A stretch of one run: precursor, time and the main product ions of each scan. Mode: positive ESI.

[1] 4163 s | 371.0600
high (>20%): 195.0377. mid (5-20%): 116.9689 268.9519 310.9991 329.0098 371.0571. low (<5%): 118.9846 159.0162 161.0320 192.8993 237.0847 252.9572 295.0045 353.0467.

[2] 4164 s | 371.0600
high (>20%): 195.0026 328.9760. mid (5-20%): 294.9532 310.9742 353.0245 355.0448. low (<5%): 128.9678 147.0544 161.0276 203.0811 237.1233 241.1951 253.0088 259.1785 268.9204 286.8812 313.0962.

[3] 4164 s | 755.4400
high (>20%): 340.0262 341.0299 342.0207 363.3764 379.3955 380.4194 381.4598 699.6648 737.8262 738.5027. mid (5-20%): 207.1877 265.2137 362.4465 453.3980 482.4564 503.5634 614.7932 695.1852 719.8291 736.6373. low (<5%): 258.9762 267.3046 316.9566 325.7636 367.2549 401.3730 454.7174 484.3372 492.1387 507.7437 510.3912 524.5121 561.3369 575.8557 594.6622 725.4547.

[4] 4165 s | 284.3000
high (>20%): 248.2366 249.2076 266.1937 267.2334. mid (5-20%): 158.1194 247.2858 256.3151. low (<5%): 97.0837 98.1256 112.0860 116.1534 124.1183 125.1685 127.1017 137.0600 138.1390 139.0838 144.0581 150.0959 151.1270 153.1647 163.1445 164.1626 165.2153 166.1973 170.1423 178.1694 179.1883 184.1250 185.1683 193.2324 200.1964 214.2389 226.1070 227.2857 228.1543.

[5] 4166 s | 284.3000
high (>20%): 248.2567 249.2685 256.2799 266.2702 267.2614. mid (5-20%): 158.1779 172.2158. low (<5%): 109.1230 111.0720 113.1346 115.1390 116.1249 126.1642 127.1525 129.1613 136.1384 137.1789 142.1872 143.0887 153.1389 154.1006 166.1972 168.1229 170.1992 171.2166 178.1142 182.9979 192.2100 212.2285 213.2417 224.1696 227.1725 241.2750 242.1639 252.1854 267.9601.

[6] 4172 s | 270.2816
high (>20%): 158.1503 252.1764. mid (5-20%): 216.2026 235.2482 253.2712. low (<5%): 96.1184 97.0489 138.0523 142.1321 151.1819 156.1720 164.2016 172.2209 175.2041 182.1169 189.1844 207.1956 208.0539 210.1061 215.1624 228.0750 234.2649 238.2804 254.0496.

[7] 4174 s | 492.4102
high (>20%): 97.1022 111.1187 151.1446 228.2332 278.1953 398.3653.

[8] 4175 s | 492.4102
high (>20%): 447.2970. mid (5-20%): 474.3752. low (<5%): 282.2430 289.2748 445.7873 448.2882 475.2942 483.6505 484.3694.

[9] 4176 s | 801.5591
high (>20%): 184.0746. mid (5-20%): 185.0785 195.0360 219.1757. low (<5%): 116.9693 120.9491 124.9997 186.0777 217.2336 330.7537 366.1103 401.6617 489.2238 520.0046 637.5865 768.4777.

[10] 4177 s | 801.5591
high (>20%): 219.1388 784.6062. mid (5-20%): 184.0730 728.5369 782.9274 783.9906. low (<5%): 195.0689 203.1207 220.0920 487.0677 488.2651 489.3051 504.1798 549.5818 559.4324 560.3355 607.6804 615.6346 616.3735 672.5205 727.8728 745.6812 766.6447 772.9856 785.4496.

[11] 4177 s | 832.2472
high (>20%): 149.0460 221.0861 225.0446 239.0968 281.0532 285.0121 299.0641 355.0727 359.0310 415.0400. mid (5-20%): 167.0567 341.0207 344.9791 400.9873 418.9982 429.0919. low (<5%): 147.0660 184.0749 207.0338 223.0657 227.0238 267.0009 295.1056 326.9683 373.0829 460.9550 475.0066 489.0593 503.1097.

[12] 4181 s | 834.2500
high (>20%): 149.0460 167.0567 221.0860 225.0446 239.0968 281.0533 285.0119 286.0121 287.0090 299.0639 300.0643 301.0615 344.9786 355.0725 356.0733 357.0707 359.0307 361.0290. mid (5-20%): 150.0450 151.0426 184.0748 222.0864 223.0820 226.0449 227.0410 240.0974 241.0933 282.0540 283.0506 341.0199 345.9794 346.9767 360.0314 402.9853 415.0395 420.9967.

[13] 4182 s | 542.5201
high (>20%): 115.0765 244.1710 255.1391 262.1814 290.1777 514.4637 524.5215. mid (5-20%): 129.0913 134.0524 137.8798 173.0170 176.0395 188.1108 201.1646 216.1020 229.1591 250.7623 260.7841 271.0516 294.2858 305.8148 366.7800 374.8604.

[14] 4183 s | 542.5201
high (>20%): 451.4668 465.4145 507.3944 524.4594 525.4124. mid (5-20%): 115.1534 129.0889 133.0714 244.1853 437.5285 466.3872 493.5031 495.3438 514.5833 526.4427. low (<5%): 143.0682 188.1277 213.1174 216.1232 227.1825 229.1229 255.0955 272.1583 290.1867 291.2813 375.2363 416.4923 422.8946 479.4412 482.3129 484.0914 487.1501 491.6567 496.5321 500.0576 515.6206.

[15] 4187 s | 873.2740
high (>20%): 309.3229 813.8843 843.3015 854.9323 855.8734 856.7018. mid (5-20%): 184.0679 231.2418 289.2613 310.1646 361.3388 378.2401 391.3019 498.1789 506.5397 551.2112 575.6251 588.8385 594.3561 595.5015 602.7977 606.6083 617.5005 639.4724 644.5673 702.7533 745.5514 753.5549 768.8508 771.5914 784.8638 801.9094 810.8893 827.8906 832.3083 838.0037.

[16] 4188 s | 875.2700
high (>20%): 535.5525 750.5983 803.9469 814.9130 819.7456 822.5499 824.4581 840.4503 856.8281 857.8557 858.8206. mid (5-20%): 397.1446 403.4452 417.3152 451.4314 465.3991 479.4700 521.4032 549.5634 575.4880 576.6520 577.6954 601.7402 603.5103 679.2704 681.4690 763.7819 784.8414 801.6112 802.9084 808.6119 811.8234 815.7573 832.7914 841.4084 845.3074.

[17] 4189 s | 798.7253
high (>20%): 184.1551 329.2845 385.2675 423.4621 451.4898 479.5174 487.1659 525.4014 635.6635 693.6537 721.7057 725.4749 735.8698 739.5869 749.6066 763.6591 765.4985 780.7163 781.7833. mid (5-20%): 199.2038 409.4452 413.4756 417.7029 424.6866 483.4447 492.0260 498.1963 539.5535 553.4240 565.6162 637.6461 649.6437 707.6854 708.7081 762.5098 779.9529.

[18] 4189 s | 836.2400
high (>20%): 146.9828 149.0459 151.0424 167.0570 184.0748 221.0862 223.0817 225.0447 239.0967 281.0527 285.0122 286.0127 287.0086 299.0641 300.0637 301.0610 355.0720 356.0725 357.0700 361.0291 652.6044. mid (5-20%): 169.0527 222.0862 226.0427 227.0411 240.0955 241.0928 283.0522 346.9753 358.0671 359.0338 360.0320 363.0254 417.0342 420.9961 653.6112.

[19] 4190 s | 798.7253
high (>20%): 184.1345 337.0831 423.4771 451.4835 487.2443 525.4908 635.7166 721.8193 735.7827 763.7826 765.6481 780.8248 781.6742. mid (5-20%): 257.0012 371.2979 385.1996 399.2823 413.3870 441.3867 497.5626 511.5261 523.5143 524.6014 539.7095 547.4227 551.6044 553.5668 636.5054 637.7407 657.8951 707.7235 711.8798 742.9120 749.5558 762.7286 782.3647.

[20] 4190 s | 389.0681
high (>20%): 91.0338 95.0862 109.1019 123.1175 142.0209 171.0163 183.8690 269.3018 269.8323 300.1151 325.2964.

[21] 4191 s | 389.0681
high (>20%): 371.2503 372.3168. mid (5-20%): 205.2290. low (<5%): 122.0750 125.1048 135.9645 147.1814 179.2272 191.1449 195.1051 209.1514 229.1901 231.1513 237.1162 248.9117 268.0742 269.1932 271.2644 277.3249 279.2451 283.3394 293.2832 307.0802 311.2402 315.2039 317.1993 328.3651 332.2831 335.3322 345.4206 346.3224 351.2559 354.2830 356.2173 363.0913 377.0090.

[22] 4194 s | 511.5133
high (>20%): 439.4739 493.5293. mid (5-20%): 494.5273. low (<5%): 254.9899 282.3132 367.3110 452.9394 454.3629 455.1991 503.1066.

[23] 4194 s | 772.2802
high (>20%): 149.0459 167.0567 184.0747 221.0859 225.0444 239.0967 281.0532 295.1053 299.0639. mid (5-20%): 313.1158 355.0723 369.1248. low (<5%): 105.0012 125.0009 133.0129 147.0666 207.0337 209.0138 227.0234 285.0098 341.0243 359.0323 415.0417 429.0955.

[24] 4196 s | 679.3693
high (>20%): 661.6376 662.5891. mid (5-20%): 213.1888 267.3212 292.2708 408.7584 429.3216 507.8467 536.6965 581.0638 600.8253 605.5294 607.6765 622.5425 623.4055 633.6764 634.8791 649.6971 657.0958 660.7189. low (<5%): 184.1497 221.0905 269.2473 329.3916 366.3882 367.3756 423.4128 441.3051 442.3499 471.5156 480.4495 512.3956 551.1380 589.6885 621.7289 647.6805.

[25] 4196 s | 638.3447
high (>20%): 337.0259 393.0885 394.0924 526.1866 582.2499. mid (5-20%): 147.1176 283.2648 311.2959 338.0295 470.1241 525.1846 581.2466. low (<5%): 95.0860 109.1019 148.1214 161.1313 176.1455 188.0310 209.2295 239.0482 295.1072 335.0260 353.1903 436.8055 459.2787 469.1204 490.5447 501.6637 595.7266.

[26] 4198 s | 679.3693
high (>20%): 507.6078 621.5010 660.8008 661.6912 662.4818. mid (5-20%): 199.0596 213.1381 242.9904 268.1038 279.2244 377.3133 385.3590 394.3684 395.1236 423.5072 436.3333 518.9333 533.5984 535.4958 548.6310 552.4313 557.6790 603.5021 619.5923 622.4240 623.5789 637.7277 638.4657 645.0956 671.2761. low (<5%): 355.2887 367.2847 413.6698 601.6254 607.6192 634.3802.

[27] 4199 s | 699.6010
high (>20%): 357.3057 429.3186 681.6210. mid (5-20%): 269.2934 375.3022. low (<5%): 251.1955 356.3022 358.2877 385.3674 411.3115 428.3465 430.3020 447.4570 682.6198.

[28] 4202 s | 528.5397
high (>20%): 510.5948 511.4809. mid (5-20%): 219.2409 259.1902 283.0872 371.4008 429.1050 451.3289 457.1254 465.5385 469.1305 473.4054 479.5168 487.5479 491.3476 512.4298 519.9518. low (<5%): 174.1158 235.1468 261.1470 262.0698 284.2199 337.3844 341.0762 383.2053 395.4538 399.2407 403.3567 410.2734 420.6955 449.2091 453.0976 459.5382 483.6848 500.5392 501.4080.

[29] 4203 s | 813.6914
high (>20%): 183.9781 796.7357. mid (5-20%): 185.0010 779.5258. low (<5%): 550.5896 629.6667 763.6064 795.8812 797.7246.

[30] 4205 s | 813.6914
high (>20%): 184.0160 796.7836. mid (5-20%): 185.0266 779.5101 795.9889. low (<5%): 737.7487 756.4514 757.3679 763.6167 797.7228.

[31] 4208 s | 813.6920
high (>20%): 184.0088 795.7283. low (<5%): 399.3929 452.5494 480.6627 652.6232 750.6007 755.5029 783.4723 794.8804 796.6769.

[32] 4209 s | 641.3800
high (>20%): 195.0656 283.2177 622.7035 623.6074 624.5846. mid (5-20%): 214.7946 255.2444 311.3815 389.4431 427.3111 435.3180 451.5492 453.3109 461.4627 507.4904 522.0245 522.6904 529.6800 535.6966 536.7210 541.7100 564.7323 565.6411 568.7979 581.3129 583.6777 585.5621 622.0021. low (<5%): 267.2862 278.2166 383.2835 399.1938 403.2433 465.4424 543.7424 564.1254.

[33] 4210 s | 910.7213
high (>20%): 451.5040 479.5344 488.9509 637.6428 651.7106 658.6426 834.0095 847.6661 892.9618 893.8074. mid (5-20%): 259.0703 314.2075 396.3737 469.3958 470.2144 495.4460 565.2502 589.6448 599.3679 608.3713 625.7524 632.5864 665.9633 693.7527 694.5720 707.6279 721.7120 728.1029 757.2042 785.3333 799.4510 805.8030 839.2050 850.7308 855.1405 874.9813.

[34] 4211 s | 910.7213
high (>20%): 452.3632 489.0542 563.7820 840.8137 892.9033 893.9374. mid (5-20%): 285.2583 297.2691 395.4699 413.3105 423.5153 451.5013 465.4891 469.3567 479.5862 485.9781 497.4350 525.6850 537.8237 550.6082 593.4324 607.7446 626.1207 658.3069 707.9426 720.8540 742.8186 770.7313 785.5457 799.4863 815.6824 850.8695 855.0387 863.7292 875.9559 877.8091.

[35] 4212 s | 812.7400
high (>20%): 184.1100 399.3109 423.5148 427.3227 451.4579 539.5499 567.5858 649.6992 665.5983 707.7078 735.6846 754.1558 755.3945 777.6584 793.9767 794.8158 795.7052. mid (5-20%): 270.9930 343.1979 465.5552 479.5156 511.4521 523.4595 525.4462 538.7719 553.5968 651.6473 671.7278 679.7645 693.6832 721.7377 749.8258 752.3773 756.5980 763.7067 783.4159.

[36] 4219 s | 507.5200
high (>20%): 433.4516 453.4670. mid (5-20%): 435.3894. low (<5%): 111.1041 135.0415 139.1679 149.0353 153.1125 167.0724 177.1411 191.2041 195.1912 199.1370 209.2072 219.2632 223.2043 227.2292 237.2103 251.2932 255.1603 261.2540 265.2708 275.2618 279.3052 283.2309 307.3521 317.3654 321.2996 349.4014 415.4585 454.4081 462.4048 489.4796.

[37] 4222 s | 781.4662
high (>20%): 389.4213 407.4250 763.8306 764.6530. mid (5-20%): 339.9799 746.7424 762.9796. low (<5%): 194.9868 235.1615 263.3156 281.3213 311.3753 319.3989 405.7944 427.3898 452.9238 480.6718 481.4399 493.5633 507.4976 509.6705 510.5101 521.6454 523.5841 524.3993 536.5691 549.6810 564.7290 637.8220 640.6000 709.7660 719.7355 721.3788 724.0453 735.6672 745.8953.

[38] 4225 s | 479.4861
high (>20%): 425.4922. mid (5-20%): 405.4044 407.4047 423.2297 461.4921. low (<5%): 125.1682 137.0805 139.1216 149.1451 151.1693 191.1018 195.1614 205.2190 213.2404 223.2643 237.2370 255.2675 265.2999 269.3167 285.3110 293.2706 307.2726 389.4787 424.4212 434.4572.

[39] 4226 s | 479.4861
high (>20%): 425.4728. mid (5-20%): 405.4319 407.4013 423.3186 461.4231. low (<5%): 109.1371 123.1426 125.1187 135.1588 137.1028 153.1858 177.2186 191.2303 195.2443 223.2473 227.2802 233.2577 237.2094 241.2801 251.2476 255.2013 279.2915 297.3079 307.3422 317.3513 419.4536 434.4009 462.3199.

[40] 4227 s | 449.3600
high (>20%): 100.1361 141.0546 142.1380 289.3326 290.2220 291.1567 308.3271 309.2515 431.4785. mid (5-20%): 150.0367 150.9936 161.0849 167.1619 222.2584 288.2706 323.1926 337.2800 357.3894 377.4651 389.3345 391.3158 393.1723 403.8036 407.4312 430.8402 432.3756. low (<5%): 97.1011 109.1181 149.0131 193.2411 195.0632 225.1743 322.2083 375.2775 379.2926 404.8691.

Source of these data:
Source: Mus musculus
Acquired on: LTQ Orbitrap Velos
Preparation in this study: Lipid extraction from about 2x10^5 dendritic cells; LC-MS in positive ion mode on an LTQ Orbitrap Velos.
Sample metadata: material: dendritic cells; time: 24 h; method: lipidomics, positive mode, LTQ Orbitrap Velos; treatment: West Nile virus wild type (WNV-NY)
Study: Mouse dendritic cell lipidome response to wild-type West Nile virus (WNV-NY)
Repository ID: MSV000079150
